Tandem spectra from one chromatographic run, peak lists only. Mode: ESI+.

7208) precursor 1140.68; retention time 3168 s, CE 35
m/z 1010.61; 3 / 1054.68; 4 / 1081.64; 100 / 1082.61; 55 / 1083.60; 30 / 1084.71; 8 / 1111.73; 3 / 1121.63; 43 / 1122.64; 23 / 1123.61; 10.

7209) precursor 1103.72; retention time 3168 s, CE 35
m/z 339.35; 5 / 485.36; 11 / 486.39; 8 / 607.36; 8 / 608.44; 5 / 632.37; 4 / 647.35; 20 / 648.32; 9 / 665.36; 100 / 666.39; 27 / 667.27; 10 / 834.45; 5 / 892.41; 18 / 893.48; 7 / 1043.42; 36 / 1044.46; 18 / 1083.67; 24 / 1084.65; 12.

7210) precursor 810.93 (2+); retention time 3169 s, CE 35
m/z 666.05; 16 / 680.03; 65 / 681.06; 12 / 722.74; 16 / 727.85; 5 / 736.59; 100 / 737.62; 18 / 787.96; 9 / 788.79; 9 / 793.16; 9 / 994.54; 6 / 1065.67; 12 / 1066.60; 7 / 1164.51; 21 / 1165.53; 13 / 1166.51; 6 / 1221.54; 11 / 1222.59; 7.

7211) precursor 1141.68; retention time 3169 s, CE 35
m/z 1010.64; 4 / 1011.72; 4 / 1081.69; 100 / 1082.70; 63 / 1083.66; 24 / 1084.59; 8 / 1085.49; 3 / 1121.72; 36 / 1122.66; 25 / 1123.68; 12 / 1124.78; 4.

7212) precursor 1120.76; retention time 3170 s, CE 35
m/z 665.33; 42 / 666.36; 64 / 667.31; 8 / 746.35; 6 / 880.78; 9 / 892.26; 13 / 893.27; 23 / 964.78; 7 / 1010.59; 14 / 1043.81; 11 / 1044.65; 29 / 1045.59; 6 / 1084.49; 27 / 1093.62; 20 / 1094.74; 12 / 1101.52; 41 / 1102.43; 100 / 1103.51; 8.

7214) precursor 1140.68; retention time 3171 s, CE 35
m/z 1010.76; 3 / 1053.69; 4 / 1054.71; 3 / 1081.63; 100 / 1082.63; 49 / 1083.63; 20 / 1084.72; 7 / 1121.64; 36 / 1122.63; 21 / 1123.67; 9 / 1124.78; 3.

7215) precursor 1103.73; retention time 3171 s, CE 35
m/z 485.34; 14 / 486.34; 12 / 607.49; 10 / 647.34; 22 / 648.30; 7 / 665.33; 100 / 666.33; 39 / 667.37; 9 / 834.09; 7 / 859.44; 6 / 892.43; 14 / 893.46; 7 / 1043.44; 33 / 1044.47; 23 / 1045.54; 7 / 1083.66; 21 / 1084.70; 15 / 1085.60; 6.

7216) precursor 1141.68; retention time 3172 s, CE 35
m/z 1010.66; 4 / 1053.49; 3 / 1081.62; 100 / 1082.68; 66 / 1083.68; 22 / 1084.80; 6 / 1121.70; 39 / 1122.72; 22 / 1123.71; 9 / 1124.79; 3.

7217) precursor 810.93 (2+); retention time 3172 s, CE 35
m/z 666.19; 26 / 680.18; 100 / 681.14; 17 / 722.62; 26 / 723.63; 8 / 727.71; 8 / 736.46; 94 / 737.09; 80 / 788.26; 32 / 789.21; 11 / 793.74; 8 / 994.52; 9 / 1065.59; 18 / 1164.58; 29 / 1165.56; 19 / 1166.53; 8 / 1221.55; 16 / 1222.53; 12.

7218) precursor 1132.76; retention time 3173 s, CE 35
m/z 1101.39; 100 / 1102.42; 5.

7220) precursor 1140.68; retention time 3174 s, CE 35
m/z 1053.53; 3 / 1081.61; 100 / 1082.66; 58 / 1083.67; 24 / 1084.72; 8 / 1111.65; 3 / 1121.68; 38 / 1122.70; 25 / 1123.64; 10 / 1124.70; 3.

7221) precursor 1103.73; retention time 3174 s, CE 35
m/z 339.19; 9 / 485.42; 13 / 486.30; 10 / 607.38; 13 / 608.37; 5 / 632.36; 5 / 647.38; 18 / 648.38; 8 / 665.38; 100 / 666.36; 35 / 667.48; 8 / 891.48; 5 / 892.48; 12 / 1043.47; 30 / 1044.54; 20 / 1045.61; 5 / 1083.64; 24 / 1084.76; 17.

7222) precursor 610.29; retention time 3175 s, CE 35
m/z 195.06; 19 / 236.12; 10 / 365.35; 12 / 366.34; 4 / 368.09; 15 / 395.34; 4 / 396.51; 12 / 397.31; 100 / 398.34; 24 / 436.39; 10 / 437.28; 4 / 448.25; 100 / 449.27; 26 / 450.36; 5 / 577.29; 24 / 578.33; 9 / 591.40; 4 / 592.28; 5.

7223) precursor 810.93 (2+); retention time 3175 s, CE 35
m/z 666.09; 31 / 680.07; 100 / 681.10; 15 / 722.61; 26 / 723.47; 13 / 728.50; 13 / 736.39; 75 / 737.10; 98 / 737.99; 7 / 787.91; 14 / 788.80; 15 / 793.95; 15 / 1065.59; 12 / 1066.43; 7 / 1164.59; 42 / 1165.59; 20 / 1221.61; 12 / 1222.68; 15.

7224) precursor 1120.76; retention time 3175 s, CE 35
m/z 571.07; 5 / 648.29; 5 / 665.34; 53 / 666.40; 69 / 879.65; 11 / 892.26; 8 / 893.34; 22 / 964.61; 8 / 1043.29; 10 / 1044.46; 30 / 1045.60; 5 / 1078.81; 8 / 1085.01; 11 / 1093.43; 16 / 1094.46; 12 / 1101.44; 33 / 1102.55; 100 / 1103.63; 11.

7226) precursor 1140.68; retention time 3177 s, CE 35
m/z 1010.38; 3 / 1011.61; 4 / 1054.59; 3 / 1081.61; 100 / 1082.66; 51 / 1083.67; 24 / 1084.74; 4 / 1121.67; 37 / 1122.68; 18 / 1123.68; 11 / 1124.76; 4.

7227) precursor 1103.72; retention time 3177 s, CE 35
m/z 339.32; 7 / 485.30; 13 / 486.34; 12 / 607.42; 12 / 647.30; 17 / 648.27; 7 / 665.36; 100 / 666.32; 39 / 667.32; 8 / 834.51; 8 / 859.39; 6 / 892.41; 12 / 893.47; 6 / 1043.47; 36 / 1044.56; 18 / 1045.57; 5 / 1083.65; 22 / 1084.65; 12.

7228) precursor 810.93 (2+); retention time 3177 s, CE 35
m/z 665.80; 9 / 666.44; 6 / 667.28; 4 / 680.15; 58 / 681.43; 4 / 722.68; 11 / 727.73; 6 / 736.56; 100 / 737.57; 18 / 788.20; 22 / 789.06; 4 / 793.39; 7 / 1065.54; 8 / 1066.54; 4 / 1164.59; 18 / 1165.54; 10 / 1221.76; 5 / 1222.78; 9.

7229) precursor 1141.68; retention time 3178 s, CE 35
m/z 1010.55; 4 / 1053.73; 4 / 1081.58; 100 / 1082.61; 65 / 1083.65; 24 / 1084.66; 6 / 1121.66; 39 / 1122.66; 21 / 1123.74; 11 / 1124.66; 3.

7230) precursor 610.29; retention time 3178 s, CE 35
m/z 195.20; 15 / 236.24; 8 / 365.33; 13 / 366.31; 5 / 368.19; 12 / 395.28; 5 / 396.51; 13 / 397.30; 97 / 398.29; 27 / 399.32; 4 / 434.36; 3 / 436.20; 12 / 448.27; 100 / 449.28; 25 / 450.29; 6 / 577.37; 22 / 578.25; 8 / 591.31; 4.

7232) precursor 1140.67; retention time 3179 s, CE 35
m/z 1010.61; 5 / 1011.76; 4 / 1053.56; 4 / 1081.58; 100 / 1082.67; 66 / 1083.73; 20 / 1084.78; 9 / 1121.65; 42 / 1122.66; 20 / 1123.68; 13 / 1124.68; 3.

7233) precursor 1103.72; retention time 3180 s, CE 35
m/z 339.22; 6 / 485.31; 10 / 486.44; 13 / 607.34; 14 / 647.30; 21 / 648.36; 8 / 665.36; 100 / 666.35; 41 / 667.47; 11 / 834.32; 7 / 891.67; 8 / 892.48; 13 / 893.46; 6 / 1043.44; 35 / 1044.57; 20 / 1083.57; 20 / 1084.61; 16 / 1085.67; 5.

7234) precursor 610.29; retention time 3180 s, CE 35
m/z 192.13; 4 / 195.16; 17 / 236.19; 10 / 365.36; 13 / 366.29; 7 / 368.23; 10 / 395.35; 4 / 396.48; 11 / 397.35; 92 / 398.29; 27 / 413.26; 4 / 436.24; 13 / 448.28; 100 / 449.32; 28 / 450.35; 4 / 577.28; 26 / 578.30; 7 / 591.18; 6.

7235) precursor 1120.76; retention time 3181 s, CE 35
m/z 570.58; 18 / 648.30; 10 / 665.29; 49 / 666.26; 58 / 667.24; 12 / 892.81; 17 / 893.56; 21 / 894.55; 12 / 1010.69; 15 / 1044.58; 72 / 1084.63; 26 / 1088.42; 10 / 1093.08; 10 / 1093.76; 24 / 1094.74; 22 / 1101.84; 39 / 1102.55; 100 / 1103.60; 17.

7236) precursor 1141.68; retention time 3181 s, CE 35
m/z 1010.71; 4 / 1053.69; 4 / 1081.67; 100 / 1082.66; 61 / 1083.70; 27 / 1084.72; 8 / 1121.71; 35 / 1122.70; 22 / 1123.71; 13 / 1124.75; 3.

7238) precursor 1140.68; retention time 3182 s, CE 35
m/z 1010.57; 5 / 1081.59; 100 / 1082.65; 58 / 1083.72; 22 / 1084.84; 6 / 1121.65; 36 / 1122.68; 22 / 1123.66; 9.

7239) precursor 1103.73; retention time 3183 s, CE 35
m/z 339.25; 6 / 485.43; 10 / 486.32; 12 / 607.35; 8 / 647.38; 24 / 648.45; 10 / 665.38; 100 / 666.35; 43 / 667.38; 7 / 745.35; 5 / 834.49; 7 / 892.39; 15 / 893.46; 12 / 1043.47; 34 / 1044.45; 21 / 1045.48; 7 / 1083.63; 21 / 1084.69; 14.

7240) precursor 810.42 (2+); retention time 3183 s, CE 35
m/z 308.11; 4 / 666.07; 16 / 680.15; 62 / 681.03; 8 / 722.49; 13 / 723.15; 8 / 736.63; 100 / 737.61; 15 / 788.08; 13 / 792.94; 4 / 793.81; 5 / 994.52; 7 / 1065.47; 10 / 1066.47; 4 / 1164.55; 15 / 1165.54; 13 / 1166.68; 4 / 1221.63; 10.

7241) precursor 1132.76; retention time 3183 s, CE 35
m/z 665.46; 3 / 1043.15; 4 / 1101.51; 100 / 1102.46; 7.

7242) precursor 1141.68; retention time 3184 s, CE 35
m/z 1010.56; 5 / 1053.66; 4 / 1081.67; 100 / 1082.70; 57 / 1083.64; 28 / 1084.58; 8 / 1121.69; 36 / 1122.67; 25 / 1123.68; 10 / 1124.82; 3.

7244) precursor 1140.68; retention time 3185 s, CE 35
m/z 1010.64; 5 / 1053.68; 6 / 1081.62; 100 / 1082.67; 52 / 1083.67; 27 / 1084.71; 6 / 1121.65; 35 / 1122.67; 19 / 1123.77; 9 / 1124.69; 3.

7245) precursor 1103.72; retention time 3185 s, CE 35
m/z 339.18; 6 / 485.22; 11 / 486.31; 13 / 607.34; 11 / 632.42; 6 / 647.35; 21 / 648.40; 8 / 665.37; 100 / 666.41; 32 / 667.35; 7 / 892.29; 13 / 893.54; 10 / 1043.48; 26 / 1044.52; 20 / 1045.70; 7 / 1083.63; 19 / 1084.64; 18 / 1085.64; 6.

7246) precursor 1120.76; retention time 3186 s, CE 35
m/z 647.55; 7 / 665.41; 28 / 666.51; 49 / 745.81; 11 / 835.71; 8 / 879.33; 6 / 892.54; 6 / 893.41; 20 / 964.68; 10 / 965.61; 6 / 1010.81; 12 / 1015.72; 6 / 1044.54; 52 / 1084.56; 15 / 1085.63; 16 / 1093.99; 18 / 1101.47; 23 / 1102.58; 100.

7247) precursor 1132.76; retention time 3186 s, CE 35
m/z 1043.50; 6 / 1083.64; 3 / 1101.46; 100 / 1102.57; 6.

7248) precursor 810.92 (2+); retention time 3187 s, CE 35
m/z 666.16; 18 / 680.16; 100 / 680.94; 13 / 722.63; 17 / 728.41; 8 / 736.36; 91 / 737.10; 83 / 737.91; 13 / 788.09; 27 / 793.28; 15 / 794.19; 8 / 994.53; 8 / 1065.52; 13 / 1066.59; 7 / 1164.64; 32 / 1165.58; 17 / 1221.61; 10 / 1222.67; 9.

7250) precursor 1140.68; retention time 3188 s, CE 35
m/z 1010.67; 5 / 1081.65; 100 / 1082.65; 58 / 1083.64; 25 / 1084.65; 5 / 1111.71; 3 / 1121.69; 34 / 1122.67; 20 / 1123.61; 9.

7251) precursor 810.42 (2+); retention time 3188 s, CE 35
m/z 666.10; 27 / 666.99; 7 / 680.04; 90 / 681.03; 17 / 722.66; 25 / 727.89; 9 / 728.78; 8 / 736.38; 85 / 737.09; 100 / 788.19; 20 / 793.70; 8 / 994.52; 7 / 1065.54; 19 / 1066.62; 7 / 1164.66; 24 / 1165.64; 16 / 1221.56; 13 / 1222.78; 13.

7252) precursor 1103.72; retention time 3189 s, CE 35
m/z 339.32; 6 / 485.45; 13 / 486.47; 13 / 607.28; 11 / 632.26; 7 / 647.31; 21 / 648.38; 7 / 665.37; 100 / 666.38; 37 / 834.37; 7 / 892.49; 15 / 893.37; 8 / 1043.45; 32 / 1044.42; 22 / 1045.44; 10 / 1083.62; 25 / 1084.62; 16 / 1085.72; 8.

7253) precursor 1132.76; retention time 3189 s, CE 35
m/z 665.32; 4 / 1043.41; 4 / 1101.48; 100 / 1102.71; 3.

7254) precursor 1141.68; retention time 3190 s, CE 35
m/z 1010.64; 5 / 1081.68; 100 / 1082.65; 54 / 1083.64; 23 / 1084.74; 6 / 1121.70; 36 / 1122.65; 22 / 1123.72; 9.

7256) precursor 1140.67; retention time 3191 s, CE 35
m/z 1010.65; 4 / 1053.63; 4 / 1081.61; 100 / 1082.63; 49 / 1083.65; 22 / 1084.76; 5 / 1111.63; 3 / 1121.66; 32 / 1122.66; 21 / 1123.65; 9.

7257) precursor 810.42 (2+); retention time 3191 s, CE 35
m/z 665.84; 12 / 666.57; 9 / 679.86; 38 / 680.59; 26 / 722.70; 15 / 727.69; 8 / 736.62; 100 / 737.54; 26 / 787.97; 14 / 788.61; 8 / 793.09; 6 / 794.04; 5 / 1065.44; 8 / 1066.59; 6 / 1164.59; 20 / 1165.58; 18 / 1221.67; 9 / 1222.60; 6.

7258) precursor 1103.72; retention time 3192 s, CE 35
m/z 339.23; 8 / 485.37; 11 / 486.35; 11 / 607.40; 8 / 632.31; 5 / 647.46; 15 / 665.33; 100 / 666.34; 30 / 667.37; 12 / 834.34; 5 / 891.75; 5 / 892.48; 11 / 893.52; 7 / 1043.40; 33 / 1044.46; 25 / 1045.49; 8 / 1083.54; 19 / 1084.54; 10.

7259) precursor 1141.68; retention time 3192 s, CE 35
m/z 1010.59; 4 / 1053.80; 5 / 1081.62; 100 / 1082.69; 58 / 1083.65; 25 / 1084.69; 6 / 1111.71; 3 / 1121.69; 35 / 1122.69; 24 / 1123.69; 10 / 1124.70; 5.

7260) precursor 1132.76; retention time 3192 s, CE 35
m/z 1043.51; 6 / 1101.42; 100 / 1102.36; 7.

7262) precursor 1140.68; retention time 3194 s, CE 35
m/z 1010.57; 4 / 1081.67; 100 / 1082.72; 51 / 1083.64; 20 / 1084.68; 6 / 1121.72; 34 / 1122.74; 22 / 1123.71; 8 / 1124.65; 4.

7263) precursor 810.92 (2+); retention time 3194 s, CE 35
m/z 666.01; 16 / 680.08; 64 / 681.03; 17 / 722.72; 18 / 727.63; 10 / 736.58; 100 / 737.43; 18 / 738.08; 5 / 787.98; 14 / 788.91; 11 / 793.35; 10 / 1065.55; 8 / 1066.58; 8 / 1164.51; 15 / 1165.60; 12 / 1166.51; 8 / 1221.57; 13 / 1222.81; 6.

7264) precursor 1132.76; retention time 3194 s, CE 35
m/z 1101.46; 100 / 1102.49; 5.

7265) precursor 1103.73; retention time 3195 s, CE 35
m/z 485.37; 12 / 486.44; 11 / 607.34; 10 / 632.35; 6 / 647.31; 25 / 648.42; 7 / 665.35; 100 / 666.42; 36 / 667.45; 9 / 834.32; 8 / 860.55; 5 / 892.35; 8 / 893.36; 6 / 1043.45; 40 / 1044.47; 21 / 1045.64; 7 / 1083.59; 25 / 1084.60; 13.

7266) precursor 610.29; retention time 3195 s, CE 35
m/z 174.05; 3 / 195.15; 14 / 236.23; 8 / 365.26; 13 / 366.28; 5 / 368.26; 11 / 395.35; 4 / 396.58; 18 / 397.23; 79 / 398.30; 25 / 399.41; 5 / 436.20; 14 / 448.29; 100 / 449.34; 20 / 450.29; 4 / 577.27; 19 / 578.33; 7 / 592.29; 3.

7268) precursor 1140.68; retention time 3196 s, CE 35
m/z 1010.59; 4 / 1053.73; 3 / 1081.66; 100 / 1082.69; 53 / 1083.67; 20 / 1084.72; 5 / 1121.70; 40 / 1122.68; 19 / 1123.62; 9.

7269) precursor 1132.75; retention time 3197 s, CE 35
m/z 665.35; 5 / 1043.55; 5 / 1101.41; 100 / 1102.56; 5.

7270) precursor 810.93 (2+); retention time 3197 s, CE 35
m/z 666.14; 16 / 666.99; 4 / 680.07; 57 / 680.93; 9 / 722.61; 11 / 727.68; 5 / 736.63; 100 / 737.61; 16 / 788.15; 15 / 789.08; 5 / 793.16; 6 / 793.88; 6 / 994.56; 5 / 1065.53; 10 / 1164.55; 25 / 1165.75; 14 / 1221.75; 8 / 1222.71; 5.

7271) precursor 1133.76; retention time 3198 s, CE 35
m/z 1100.80; 5 / 1101.43; 100 / 1102.50; 62 / 1103.69; 4.

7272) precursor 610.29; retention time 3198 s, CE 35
m/z 195.15; 11 / 224.26; 4 / 236.24; 7 / 365.21; 12 / 366.42; 4 / 368.31; 11 / 395.31; 4 / 397.22; 100 / 398.30; 21 / 399.44; 4 / 434.39; 4 / 436.14; 11 / 448.31; 87 / 449.36; 21 / 577.35; 22 / 578.53; 7 / 592.25; 4.

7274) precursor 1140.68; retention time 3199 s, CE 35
m/z 1010.54; 5 / 1081.64; 100 / 1082.65; 58 / 1083.68; 22 / 1084.67; 6 / 1111.55; 3 / 1121.71; 37 / 1122.70; 21 / 1123.70; 10 / 1124.73; 4.

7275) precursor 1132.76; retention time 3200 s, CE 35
m/z 1043.56; 4 / 1101.45; 100 / 1102.59; 9.

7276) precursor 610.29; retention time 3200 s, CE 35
m/z 195.08; 14 / 236.25; 7 / 365.22; 13 / 366.30; 4 / 368.20; 10 / 395.27; 4 / 396.40; 10 / 397.26; 94 / 398.30; 21 / 399.32; 3 / 436.14; 15 / 448.27; 100 / 449.28; 21 / 450.19; 4 / 577.32; 22 / 578.32; 9 / 592.36; 4.

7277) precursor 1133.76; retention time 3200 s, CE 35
m/z 1101.50; 100 / 1102.46; 39.

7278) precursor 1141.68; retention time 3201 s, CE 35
m/z 1010.61; 4 / 1053.61; 4 / 1081.63; 100 / 1082.64; 57 / 1083.63; 23 / 1084.72; 9 / 1121.60; 39 / 1122.66; 22 / 1123.66; 11 / 1124.66; 3.

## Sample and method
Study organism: Solanum melongena
Instrument: LTQ-FT (Thermo Fisher Scientific)
Run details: tissue: fruit; cultivar: Senryounigou; organism: Solanum melongena
Title: Comparison of metabolites among eggplant fruit tissues
